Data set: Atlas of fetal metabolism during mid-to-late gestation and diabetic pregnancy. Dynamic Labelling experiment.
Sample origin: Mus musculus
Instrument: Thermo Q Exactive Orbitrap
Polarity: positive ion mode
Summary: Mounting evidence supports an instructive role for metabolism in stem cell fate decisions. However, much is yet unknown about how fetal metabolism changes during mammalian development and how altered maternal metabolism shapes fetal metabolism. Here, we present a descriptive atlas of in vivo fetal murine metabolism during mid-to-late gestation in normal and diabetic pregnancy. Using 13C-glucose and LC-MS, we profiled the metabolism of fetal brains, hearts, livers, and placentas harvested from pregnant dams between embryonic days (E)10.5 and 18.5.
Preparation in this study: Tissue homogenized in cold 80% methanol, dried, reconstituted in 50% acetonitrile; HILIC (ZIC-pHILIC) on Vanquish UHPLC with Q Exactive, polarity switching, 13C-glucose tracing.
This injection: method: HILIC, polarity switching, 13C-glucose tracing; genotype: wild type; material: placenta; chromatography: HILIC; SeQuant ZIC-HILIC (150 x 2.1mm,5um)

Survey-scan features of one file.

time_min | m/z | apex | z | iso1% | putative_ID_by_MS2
0.30 | 79.022 | 3.3e5 | - | - |
0.41 | 95.086 | 1.1e5 | - | - | C7H11+
0.85 | 79.022 | 3.4e5 | - | - |
1.29 | 79.022 | 3.5e5 | - | - |
1.62 | 504.323 | 3.3e6 | 1 | 32 |
1.62 | 487.296 | 1.0e6 | 1 | 30 |
1.62 | 590.359 | 2.4e5 | - | - |
1.67 | 466.174 | 2.5e5 | - | - |
1.67 | 449.148 | 2.2e5 | - | - |
1.72 | 293.190 | 2.1e5 | - | - |
1.77 | 282.278 | 1.4e8 | 1 | 20 |
1.77 | 280.263 | 2.3e7 | 1 | 20 |
1.77 | 563.550 | 1.2e7 | - | - |
1.77 | 284.294 | 4.6e6 | 1 | 19 |
1.77 | 263.237 | 3.5e6 | 1 | 18 | C18H31O+
1.77 | 265.252 | 3.4e6 | 1 | 18 |
1.77 | 561.534 | 2.4e6 | 1 | 43 |
1.77 | 387.179 | 1.9e6 | 1 | 24 | C22H27O6+
1.77 | 247.242 | 1.1e6 | - | - |
1.77 | 782.567 | 8.1e5 | 1 | 47 |
1.77 | 245.226 | 7.6e5 | - | - |
1.77 | 758.568 | 4.7e5 | 1 | 46 | PC 34:2, C42H80NO8P [M+H]+
1.77 | 310.309 | 4.7e5 | - | - |
1.77 | 404.206 | 4.6e5 | - | - |
1.77 | 198.185 | 3.7e5 | - | - |
1.77 | 184.169 | 2.8e5 | - | - |
1.77 | 170.154 | 2.8e5 | - | - |
1.77 | 70.569 | 2.7e5 | - | - |
1.77 | 806.567 | 2.7e5 | 1 | 46 |
1.77 | 142.122 | 2.6e5 | - | - |
1.77 | 156.138 | 2.3e5 | - | - |
1.77 | 118.065 | 2.2e5 | - | - |
1.77 | 808.582 | 2.2e5 | 1 | 47 |
1.77 | 732.552 | 2.1e5 | 1 | 46 |
1.77 | 559.518 | 2.0e5 | - | - |
1.77 | 135.117 | 1.7e5 | - | - |
1.77 | 149.132 | 1.7e5 | - | - |
1.77 | 240.232 | 1.6e5 | - | - |
1.77 | 163.148 | 1.6e5 | - | - |
1.77 | 128.107 | 1.2e5 | - | - |
1.82 | 256.263 | 9.7e6 | 1 | 16 |
1.82 | 703.573 | 1.3e6 | 1 | 48 |
1.82 | 228.232 | 1.2e6 | - | - |
1.82 | 298.273 | 9.5e5 | 1 | 15 |
1.82 | 296.258 | 7.2e5 | 1 | 20 |
1.82 | 278.248 | 6.5e5 | - | - |
1.82 | 701.557 | 5.1e5 | 1 | 42 |
1.82 | 283.117 | 4.2e5 | - | - |
1.82 | 243.183 | 3.8e5 | - | - |
1.82 | 79.022 | 3.8e5 | - | - |
1.82 | 316.284 | 3.5e5 | - | - |
1.82 | 760.583 | 3.4e5 | 1 | 44 |
1.82 | 810.599 | 3.2e5 | 1 | 45 | PC 38:4, C46H84NO8P [M+H]+
1.82 | 255.158 | 2.3e5 | - | - |
1.82 | 228.195 | 2.3e5 | - | - |
1.82 | 786.599 | 2.1e5 | 1 | 48 |
1.82 | 105.070 | 1.9e5 | - | - |
1.82 | 734.568 | 1.7e5 | 1 | 45 |
1.82 | 267.122 | 1.7e5 | - | - |
1.82 | 401.159 | 1.7e5 | - | - |
1.82 | 119.049 | 1.5e5 | - | - |
1.88 | 524.370 | 1.1e7 | 1 | 28 | LPC 18:0, C26H54NO7P [M+H]+
1.88 | 544.338 | 2.9e6 | 1 | 32 |
1.88 | 546.353 | 5.2e5 | - | - |
1.88 | 163.133 | 5.0e5 | - | - |
1.88 | 294.242 | 5.0e5 | 1 | 20 |
1.88 | 482.323 | 3.5e5 | - | - |
1.88 | 292.226 | 2.4e5 | - | - |
1.88 | 276.232 | 2.1e5 | - | - |
1.88 | 123.080 | 1.6e5 | - | - |
1.88 | 310.237 | 1.3e5 | - | - |
1.88 | 312.252 | 1.3e5 | - | - |
1.88 | 195.138 | 1.1e5 | - | - |
1.88 | 107.070 | 1.1e5 | - | - |
1.93 | 496.339 | 2.6e7 | 1 | 27 | LPC 16:0, C24H50NO7P [M+H]+
1.93 | 520.339 | 3.3e6 | - | - | LPC 18:2, C26H50NO7P [M+H]+
1.93 | 522.355 | 2.6e6 | 1 | 28 |
1.93 | 226.180 | 1.9e6 | - | - |
1.93 | 372.310 | 1.2e6 | - | - |
1.93 | 400.341 | 9.5e5 | - | - |
1.93 | 518.321 | 9.1e5 | - | - |
1.93 | 172.133 | 9.0e5 | 1 | 10 |
1.93 | 370.294 | 8.1e5 | - | - |
1.93 | 109.101 | 4.4e5 | 1 | 7 |
1.93 | 155.106 | 4.2e5 | - | - |
1.93 | 186.149 | 1.7e5 | - | - |
1.93 | 95.086 | 1.7e5 | - | - |
1.93 | 173.117 | 1.6e5 | - | - |
1.93 | 123.117 | 1.4e5 | - | - |
1.93 | 184.073 | 1.3e5 | - | - | C5H15NO4P+
1.93 | 169.086 | 1.1e5 | - | - |
1.98 | 245.185 | 6.6e5 | - | - |
1.98 | 212.164 | 6.2e5 | - | - |
1.98 | 347.221 | 4.1e5 | - | - |
1.98 | 234.133 | 2.3e5 | - | - |
1.98 | 207.138 | 1.7e5 | - | - |
1.98 | 315.133 | 1.1e5 | - | - |
2.04 | 201.159 | 9.4e6 | 1 | 10 |
2.04 | 184.133 | 6.0e6 | - | - |
2.04 | 195.122 | 2.6e6 | - | - |
2.04 | 203.139 | 2.1e6 | - | - |
2.04 | 170.117 | 1.3e6 | - | - |
2.04 | 156.138 | 1.1e6 | - | - |
2.04 | 192.159 | 6.9e5 | - | - |
2.04 | 217.154 | 5.9e5 | - | - |
2.04 | 121.101 | 4.9e5 | - | - |
2.04 | 139.112 | 4.3e5 | - | - |
2.04 | 231.170 | 3.7e5 | - | - |
2.04 | 166.122 | 3.6e5 | - | - |
2.04 | 142.123 | 3.5e5 | - | - |
2.04 | 237.123 | 2.6e5 | - | - |
2.04 | 229.154 | 2.5e5 | - | - |
2.04 | 198.149 | 2.1e5 | - | - |
2.04 | 120.081 | 2.0e5 | - | - |
2.04 | 124.112 | 2.0e5 | - | - |
2.04 | 188.128 | 1.9e5 | - | - |
2.04 | 86.097 | 1.8e5 | - | - |
2.04 | 167.106 | 1.7e5 | - | - |
2.04 | 125.096 | 1.3e5 | - | - |
2.04 | 149.096 | 1.3e5 | - | - |
2.04 | 153.091 | 1.2e5 | - | - |
2.04 | 135.080 | 1.2e5 | - | - |
2.04 | 107.086 | 1.2e5 | - | - |
2.04 | 150.058 | 1.1e5 | - | - |
2.04 | 186.112 | 1.1e5 | - | - |
2.04 | 202.144 | 1.1e5 | - | - |
2.04 | 99.056 | 1.1e5 | - | - |
2.09 | 212.095 | 1.2e7 | 1 | 8 | C7H18NO4S+
2.09 | 234.077 | 1.1e6 | 1 | 7 |
2.09 | 171.113 | 1.1e6 | 1 | 9 | C8H15N2O2+
2.09 | 118.086 | 3.2e5 | - | - | C5H12NO2+
2.09 | 104.071 | 2.8e5 | - | - | C4H10NO2+
2.09 | 302.195 | 2.5e5 | - | - |
2.09 | 233.149 | 2.4e5 | - | - |
2.09 | 250.050 | 2.2e5 | - | - |
2.09 | 258.169 | 1.5e5 | - | - |
2.15 | 174.022 | 3.6e5 | - | - | C6H8NO3S+
2.15 | 193.095 | 1.7e5 | - | - |
2.20 | 114.091 | 6.6e5 | 1 | 7 |
2.25 | 151.096 | 7.3e5 | 1 | 7 |
2.25 | 181.026 | 3.7e5 | - | - | C5H10O5P+
2.25 | 89.060 | 1.1e5 | - | - |
2.36 | 298.096 | 6.7e5 | 1 | 11 | 5'-methylthioadenosine, C11H15N5O3S [M+H]+
2.36 | 148.042 | 2.0e5 | 1 | 6 |
2.57 | 123.050 | 1.9e5 | - | - |
2.63 | 123.055 | 3.5e7 | 1 | 7 |
2.63 | 144.982 | 2.9e5 | - | - |
2.63 | 124.052 | 2.7e5 | 1 | 7 |
2.68 | 113.116 | 4.9e5 | - | - |
2.68 | 123.051 | 2.3e5 | - | - |
2.68 | 123.059 | 1.3e5 | - | - |
2.73 | 153.066 | 5.8e5 | 1 | 8 | C7H8N2O2 [M+H]+
2.95 | 246.169 | 1.1e6 | 1 | 13 |
3.00 | 242.099 | 2.2e5 | - | - |
3.00 | 202.180 | 2.2e5 | 1 | 12 |
3.00 | 168.065 | 1.3e5 | 1 | 9 |
3.06 | 206.048 | 1.4e5 | 1 | 9 | C7H12NO4S+
3.06 | 240.101 | 1.4e5 | 1 | 19 |
3.11 | 151.061 | 1.2e5 | - | - |
3.27 | 232.154 | 1.5e6 | 1 | 12 | C11H22NO4+
3.27 | 219.134 | 1.9e5 | 1 | 8 |
3.33 | 134.027 | 6.1e5 | 1 | 5 |
3.38 | 268.103 | 4.5e5 | 1 | 11 |
3.38 | 88.022 | 1.4e5 | 1 | 5 |
3.44 | 171.149 | 5.2e5 | 1 | 10 | C9H19N2O+
3.49 | 191.048 | 4.6e5 | 1 | 6 | C6H11N2O3S+
3.54 | 276.180 | 5.5e5 | 1 | 14 | CAR 6:0;O, C13H25NO5 [M+H]+
3.60 | 220.118 | 2.1e6 | 1 | 9 | pantothenic acid, C9H17NO5 [M+H]+
3.60 | 141.066 | 2.5e5 | - | - | C6H9N2O2+
3.60 | 139.050 | 1.5e5 | 1 | 7 |
3.65 | 136.062 | 7.3e5 | 1 | 6 |
3.70 | 137.046 | 1.9e5 | - | - |
3.70 | 103.054 | 1.6e5 | - | - |
3.75 | 158.110 | 1.1e5 | - | - |
3.81 | 114.066 | 2.4e6 | 1 | 4 |
3.86 | 166.072 | 2.8e5 | 1 | 7 |
3.86 | 114.055 | 1.3e5 | - | - |
3.86 | 138.055 | 1.1e5 | - | - |
3.97 | 218.138 | 2.8e6 | 1 | 10 |
3.97 | 226.082 | 2.1e5 | - | - |
3.97 | 158.111 | 1.4e5 | - | - |
4.02 | 158.117 | 1.9e7 | 1 | 9 |
4.02 | 141.066 | 4.2e5 | 1 | 7 |
4.08 | 120.081 | 8.6e6 | 1 | 9 | C8H10N+
4.08 | 166.086 | 7.9e6 | 1 | 10 | C9H11NO2 [M+H]+
4.08 | 132.102 | 5.4e5 | - | - | C6H14NO2+
4.08 | 103.054 | 4.5e5 | 1 | 8 |
4.08 | 318.190 | 1.9e5 | 1 | 19 |
4.08 | 241.154 | 1.7e5 | 1 | 15 |
4.08 | 149.059 | 1.6e5 | - | - |
4.08 | 118.065 | 1.5e5 | - | - |
4.08 | 158.124 | 1.3e5 | - | - |
4.13 | 171.113 | 6.6e5 | - | - | C8H15N2O2+
4.13 | 86.097 | 3.4e5 | - | - |
4.13 | 302.124 | 2.4e5 | - | - |
4.13 | 200.128 | 1.7e5 | - | - |
4.19 | 137.046 | 2.6e7 | 1 | 6 |
4.19 | 88.076 | 4.9e5 | - | - |
4.19 | 79.022 | 3.9e5 | - | - |
4.19 | 138.043 | 3.5e5 | - | - |
